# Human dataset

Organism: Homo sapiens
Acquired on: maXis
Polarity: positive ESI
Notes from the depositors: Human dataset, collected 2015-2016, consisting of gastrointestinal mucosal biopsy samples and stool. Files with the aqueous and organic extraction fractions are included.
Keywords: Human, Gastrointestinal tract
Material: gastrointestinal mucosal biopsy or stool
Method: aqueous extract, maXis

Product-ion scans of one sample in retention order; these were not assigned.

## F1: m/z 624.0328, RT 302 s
393.968  4%;
415.971  2%;
455.986  3%;
475.992  3%;
477.987  5%;
540.005  10%;
558.015  4%;
622.029  100%;
624.033  3%

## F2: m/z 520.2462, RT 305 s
110.069  36%;
120.081  34%;
136.073  64%;
166.060  30%;
174.091  21%;
192.098  32%;
193.097  27%;
207.122  31%;
213.087  21%;
235.118  66%;
237.122  100%;
257.138  45%;
265.122  22%;
285.132  27%

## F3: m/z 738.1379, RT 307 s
110.070  31%;
120.080  33%;
129.102  100%;
132.101  46%;
136.075  40%;
159.089  70%;
166.059  44%;
186.119  33%;
191.082  31%;
237.134  42%;
350.217  36%;
373.172  30%;
535.237  32%;
539.331  31%

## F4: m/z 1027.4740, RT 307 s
129.101  66%;
186.078  27%;
258.113  20%;
260.085  35%;
283.179  54%;
384.151  26%;
400.220  19%;
402.160  100%;
487.250  25%;
497.234  30%;
515.242  78%;
560.225  21%;
614.314  23%;
860.374  24%

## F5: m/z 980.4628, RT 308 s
129.103  56%;
186.123  39%;
232.141  34%;
260.086  66%;
283.175  60%;
286.100  37%;
315.127  30%;
331.123  34%;
384.148  28%;
402.160  100%;
487.250  30%;
515.244  43%;
539.325  45%;
702.388  32%

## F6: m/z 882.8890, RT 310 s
129.103  73%;
136.073  46%;
158.042  34%;
231.064  37%;
273.073  46%;
388.098  88%;
473.180  36%;
483.167  48%;
501.182  100%;
502.177  63%;
572.216  61%;
643.257  70%;
756.337  42%;
811.308  45%

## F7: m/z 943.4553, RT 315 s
120.079  24%;
129.099  23%;
136.074  22%;
169.132  23%;
171.110  28%;
187.071  26%;
251.120  29%;
279.114  61%;
300.152  39%;
318.166  100%;
330.184  39%;
465.230  31%;
495.205  23%;
608.297  54%

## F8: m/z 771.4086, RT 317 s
104.054  28%;
110.072  25%;
120.083  21%;
129.104  100%;
136.077  33%;
149.077  35%;
186.127  20%;
187.146  45%;
201.127  25%;
215.141  31%;
240.138  26%;
260.109  60%;
401.172  20%;
732.964  20%

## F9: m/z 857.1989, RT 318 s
104.057  20%;
129.106  85%;
136.080  20%;
149.079  30%;
187.151  52%;
201.130  18%;
215.147  26%;
243.142  31%;
260.115  100%;
300.130  22%;
373.203  31%;
401.180  22%;
725.953  18%;
726.456  20%

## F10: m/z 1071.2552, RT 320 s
104.057  20%;
129.107  38%;
149.080  22%;
187.151  35%;
215.148  27%;
243.089  14%;
260.117  100%;
261.121  16%;
261.174  13%;
344.195  25%;
373.205  34%;
520.280  14%;
619.350  15%;
731.457  13%

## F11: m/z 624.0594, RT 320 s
331.966  2%;
393.986  4%;
456.005  3%;
476.013  3%;
478.009  5%;
540.028  12%;
558.039  4%;
622.056  100%

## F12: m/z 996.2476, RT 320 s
102.060  18%;
110.074  35%;
120.085  21%;
129.071  24%;
129.107  100%;
136.081  30%;
159.096  18%;
228.142  19%;
233.170  23%;
240.107  79%;
240.139  20%;
258.120  33%;
329.160  29%;
458.208  24%

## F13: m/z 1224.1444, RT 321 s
129.110  42%;
186.129  23%;
187.148  26%;
215.146  29%;
260.116  100%;
373.203  50%;
520.282  22%;
591.366  22%;
674.914  20%;
722.951  26%;
904.061  38%;
909.550  29%;
1017.103  29%;
1017.614  43%

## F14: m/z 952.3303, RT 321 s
129.105  56%;
149.078  22%;
186.128  28%;
187.150  54%;
201.130  20%;
215.146  24%;
243.142  31%;
260.115  100%;
300.130  20%;
373.203  28%;
383.169  20%;
726.451  21%;
790.000  22%;
790.501  20%

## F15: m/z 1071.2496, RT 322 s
104.056  30%;
129.107  53%;
149.079  36%;
187.151  28%;
215.145  43%;
229.125  37%;
243.142  28%;
244.099  25%;
260.115  100%;
261.169  24%;
344.193  25%;
373.204  52%;
443.267  21%;
457.283  23%

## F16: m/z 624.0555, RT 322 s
393.983  4%;
413.989  2%;
456.002  3%;
476.009  3%;
478.005  5%;
540.025  12%;
558.036  4%;
622.051  100%;
624.054  3%

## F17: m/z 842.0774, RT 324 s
110.073  61%;
129.102  100%;
136.076  50%;
149.076  31%;
157.097  62%;
159.096  31%;
167.089  53%;
183.113  50%;
183.148  52%;
187.144  94%;
213.087  49%;
215.139  32%;
298.102  31%;
373.196  35%

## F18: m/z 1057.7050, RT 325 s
110.071  24%;
129.101  79%;
143.118  33%;
173.128  24%;
358.171  25%;
414.233  23%;
513.302  30%;
593.317  100%;
593.817  81%;
594.318  33%;
691.377  36%;
691.879  32%;
715.381  18%;
828.462  19%

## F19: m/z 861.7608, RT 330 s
110.070  47%;
120.079  58%;
136.073  59%;
147.111  42%;
157.095  29%;
181.106  28%;
209.102  44%;
248.160  87%;
337.197  48%;
365.193  76%;
408.231  29%;
436.229  49%;
446.261  100%;
861.763  60%

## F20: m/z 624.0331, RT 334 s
393.970  4%;
413.976  2%;
415.971  2%;
455.986  3%;
475.993  3%;
477.988  5%;
540.005  14%;
541.005  2%;
558.015  5%;
622.029  100%;
624.032  2%

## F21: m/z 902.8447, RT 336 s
129.102  28%;
136.074  21%;
144.066  23%;
172.061  50%;
185.129  32%;
241.078  25%;
256.164  30%;
259.092  67%;
301.103  49%;
430.146  100%;
431.150  26%;
543.232  27%;
614.266  24%;
685.301  32%

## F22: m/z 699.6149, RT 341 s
110.069  100%;
120.081  40%;
129.102  50%;
136.073  40%;
159.089  49%;
173.126  31%;
215.136  42%;
226.154  46%;
244.098  34%;
280.140  47%;
298.134  37%;
393.220  41%;
402.232  71%;
478.320  31%

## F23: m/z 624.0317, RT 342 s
331.953  2%;
393.969  4%;
415.973  2%;
455.986  3%;
475.992  2%;
477.989  5%;
540.005  12%;
558.016  4%;
622.029  100%;
624.032  2%

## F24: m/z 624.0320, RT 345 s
393.969  3%;
413.975  2%;
455.986  3%;
475.993  3%;
477.988  5%;
540.004  12%;
558.016  4%;
622.029  100%;
624.032  2%

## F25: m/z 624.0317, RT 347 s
331.953  2%;
393.970  3%;
413.976  2%;
415.971  2%;
455.985  2%;
475.992  3%;
477.987  5%;
540.004  14%;
558.015  4%;
622.029  100%;
624.033  3%

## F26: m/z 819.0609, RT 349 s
120.079  54%;
129.066  22%;
129.102  100%;
136.074  39%;
199.106  27%;
209.094  34%;
211.145  23%;
226.117  35%;
240.136  27%;
292.126  23%;
315.165  46%;
372.183  28%;
600.295  23%;
643.358  24%

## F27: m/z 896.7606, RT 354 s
120.079  73%;
129.101  100%;
136.074  70%;
183.147  41%;
209.090  34%;
226.119  54%;
226.153  51%;
240.133  43%;
244.128  33%;
315.164  84%;
601.280  56%;
643.359  54%;
643.862  37%;
644.364  30%

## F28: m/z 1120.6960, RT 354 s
120.081  44%;
129.101  100%;
185.162  23%;
226.119  41%;
226.153  24%;
315.165  73%;
443.264  23%;
486.255  21%;
572.300  24%;
601.275  25%;
643.355  84%;
643.862  34%;
644.354  23%;
685.380  23%

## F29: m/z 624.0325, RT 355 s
393.970  3%;
455.986  2%;
475.993  2%;
477.988  5%;
540.005  12%;
558.015  4%;
622.029  100%;
624.032  3%

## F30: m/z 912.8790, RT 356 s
104.052  32%;
120.080  47%;
129.101  71%;
136.074  45%;
240.135  27%;
298.137  24%;
315.164  78%;
378.210  28%;
443.261  29%;
449.718  33%;
587.286  100%;
588.290  35%;
643.359  33%;
643.862  43%

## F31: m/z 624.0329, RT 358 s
393.970  3%;
413.975  3%;
415.971  2%;
455.986  3%;
475.991  3%;
477.988  6%;
540.005  12%;
558.015  5%;
622.029  100%;
624.031  2%

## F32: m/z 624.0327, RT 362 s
393.969  4%;
413.975  2%;
415.972  2%;
455.986  3%;
475.992  3%;
477.988  5%;
540.004  14%;
541.005  2%;
558.015  4%;
622.029  100%;
624.033  3%

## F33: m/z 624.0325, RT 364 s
393.969  3%;
413.975  2%;
455.984  2%;
475.992  3%;
477.988  5%;
540.005  10%;
558.015  3%;
622.029  100%;
624.030  2%

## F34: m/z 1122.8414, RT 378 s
110.070  23%;
120.080  100%;
153.100  24%;
201.105  47%;
217.083  28%;
229.100  56%;
230.112  29%;
270.109  25%;
272.107  22%;
341.144  73%;
376.169  78%;
454.229  21%;
489.251  28%;
588.320  21%

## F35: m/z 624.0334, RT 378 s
393.970  3%;
455.986  2%;
475.993  3%;
477.988  5%;
540.005  11%;
558.015  4%;
622.029  100%

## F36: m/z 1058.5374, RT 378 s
110.072  26%;
129.100  41%;
154.104  23%;
159.092  23%;
216.095  29%;
314.178  38%;
342.164  70%;
411.186  100%;
524.268  54%;
525.270  23%;
613.319  70%;
799.374  30%;
1016.037  28%;
1016.540  26%

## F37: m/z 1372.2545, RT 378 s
110.071  20%;
120.081  29%;
153.101  37%;
201.103  59%;
229.099  94%;
341.144  32%;
376.167  100%;
377.172  28%;
454.228  31%;
461.254  26%;
489.250  60%;
490.256  28%;
588.317  28%;
754.904  21%

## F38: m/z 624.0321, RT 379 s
393.970  3%;
413.977  2%;
455.987  3%;
475.993  3%;
477.988  5%;
540.005  11%;
558.016  4%;
622.030  100%;
624.033  2%

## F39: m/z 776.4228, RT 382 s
110.069  31%;
120.080  29%;
129.102  81%;
157.133  52%;
173.130  25%;
185.127  100%;
186.129  23%;
199.179  24%;
209.100  24%;
217.134  50%;
232.137  26%;
242.149  45%;
272.124  46%;
316.170  56%

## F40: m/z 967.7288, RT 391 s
120.080  63%;
129.101  100%;
159.088  22%;
187.107  55%;
201.124  20%;
215.102  41%;
215.137  27%;
228.169  33%;
231.172  20%;
233.162  27%;
243.134  29%;
244.093  23%;
261.158  25%;
390.200  33%

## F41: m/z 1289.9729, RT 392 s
120.079  39%;
129.101  100%;
201.121  28%;
211.106  27%;
215.101  28%;
228.170  26%;
231.170  24%;
233.163  46%;
243.133  37%;
244.093  40%;
261.158  41%;
285.152  26%;
356.229  30%;
397.203  24%

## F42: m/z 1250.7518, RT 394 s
129.101  47%;
197.101  24%;
208.072  27%;
225.098  100%;
226.117  29%;
244.129  22%;
246.180  18%;
282.118  20%;
356.143  21%;
380.147  18%;
410.130  20%;
500.271  21%;
531.312  18%;
999.534  22%

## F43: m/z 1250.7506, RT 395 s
110.069  18%;
129.102  65%;
195.086  20%;
198.124  17%;
199.108  27%;
208.069  22%;
225.098  100%;
226.117  20%;
227.101  22%;
237.121  22%;
243.142  21%;
246.179  19%;
326.169  19%;
356.143  18%

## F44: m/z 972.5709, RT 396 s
102.055  30%;
110.071  29%;
120.082  44%;
129.101  100%;
136.073  33%;
171.112  37%;
187.103  27%;
208.067  37%;
225.097  34%;
227.104  35%;
237.119  30%;
243.132  30%;
244.090  36%;
500.277  36%

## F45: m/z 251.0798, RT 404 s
102.999  9%;
121.007  7%;
121.030  15%;
130.012  10%;
149.026  100%;
150.030  19%;
158.005  13%;
178.980  12%;
186.009  14%;
195.015  15%;
204.021  10%;
206.970  8%;
207.036  7%;
225.048  9%

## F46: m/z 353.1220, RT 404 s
102.995  6%;
112.001  7%;
121.007  7%;
130.012  9%;
139.018  6%;
149.026  19%;
168.000  20%;
177.006  28%;
186.011  50%;
195.017  100%;
204.022  33%;
209.032  8%;
214.042  6%;
223.048  14%

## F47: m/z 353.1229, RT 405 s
93.990  5%;
102.995  10%;
112.001  8%;
121.007  8%;
130.012  11%;
139.018  8%;
149.026  19%;
168.000  20%;
177.006  28%;
186.011  51%;
195.017  100%;
204.022  32%;
209.032  6%;
223.048  11%

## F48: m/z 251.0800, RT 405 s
121.030  10%;
130.012  10%;
139.018  11%;
149.026  100%;
153.992  8%;
168.984  9%;
172.011  9%;
195.016  15%;
196.055  10%;
196.979  9%;
198.976  8%;
220.954  7%;
222.999  7%;
238.965  7%

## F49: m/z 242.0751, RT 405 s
102.997  38%;
121.006  29%;
121.033  22%;
130.012  38%;
139.018  38%;
149.026  100%;
150.027  38%;
165.020  19%;
179.003  20%;
186.011  51%;
195.015  41%;
204.021  18%;
223.002  22%;
225.047  29%

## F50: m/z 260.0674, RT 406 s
105.035  10%;
112.001  14%;
121.031  13%;
130.013  29%;
139.018  26%;
149.026  100%;
150.029  18%;
167.997  12%;
177.005  14%;
186.010  22%;
195.016  40%;
204.022  35%;
207.036  10%;
225.045  8%

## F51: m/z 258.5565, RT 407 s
105.032  17%;
132.972  9%;
133.981  16%;
147.960  7%;
149.022  100%;
149.973  10%;
150.025  7%;
154.976  7%;
161.987  10%;
165.970  7%;
167.987  10%;
186.004  7%;
193.963  7%;
237.003  7%

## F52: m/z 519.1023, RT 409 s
149.019  32%;
177.051  18%;
189.020  27%;
207.028  37%;
225.039  65%;
233.009  72%;
243.049  41%;
251.019  56%;
269.028  100%;
297.020  35%;
299.012  20%;
315.028  82%;
333.035  30%;
334.040  17%

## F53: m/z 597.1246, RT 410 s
149.021  10%;
225.042  6%;
233.010  6%;
251.022  7%;
269.031  12%;
281.049  50%;
282.053  7%;
299.059  100%;
300.063  9%;
317.071  18%;
318.074  6%;
375.034  6%;
393.047  12%;
396.989  7%

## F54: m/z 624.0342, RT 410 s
393.970  3%;
413.976  2%;
455.986  2%;
475.993  2%;
477.988  5%;
540.006  12%;
558.017  5%;
622.030  100%;
624.033  3%

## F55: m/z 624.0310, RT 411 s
351.960  2%;
393.970  3%;
413.977  3%;
415.972  2%;
455.986  3%;
475.993  4%;
477.989  5%;
540.005  13%;
558.015  5%;
622.029  100%;
624.030  2%

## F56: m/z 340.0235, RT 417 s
130.013  26%;
141.010  11%;
149.022  100%;
150.025  14%;
176.998  12%;
177.054  11%;
189.020  13%;
195.011  37%;
204.018  26%;
207.031  15%;
225.042  20%;
226.048  14%;
240.231  19%;
243.050  14%

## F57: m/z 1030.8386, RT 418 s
120.080  100%;
129.101  27%;
136.075  37%;
147.113  32%;
159.091  81%;
199.073  27%;
245.093  39%;
324.225  26%;
355.154  26%;
371.163  31%;
458.262  23%;
542.221  24%;
574.348  24%;
994.517  23%

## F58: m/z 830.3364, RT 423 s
110.070  17%;
120.080  60%;
129.102  100%;
130.063  33%;
136.075  39%;
155.081  15%;
159.091  80%;
171.110  20%;
185.090  14%;
186.085  16%;
213.086  15%;
226.116  17%;
227.104  19%;
286.119  17%

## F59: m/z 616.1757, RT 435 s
245.079  5%;
358.995  2%;
433.486  2%;
461.090  3%;
499.155  6%;
543.141  4%;
555.160  3%;
557.159  49%;
557.392  3%;
558.163  17%;
559.168  6%;
592.811  3%;
614.176  10%;
616.176  100%

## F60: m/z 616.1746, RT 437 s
213.108  1%;
498.148  6%;
499.149  2%;
543.323  2%;
554.687  2%;
555.165  5%;
555.535  2%;
556.173  2%;
557.160  34%;
558.019  2%;
558.163  11%;
559.167  6%;
614.182  6%;
616.174  100%
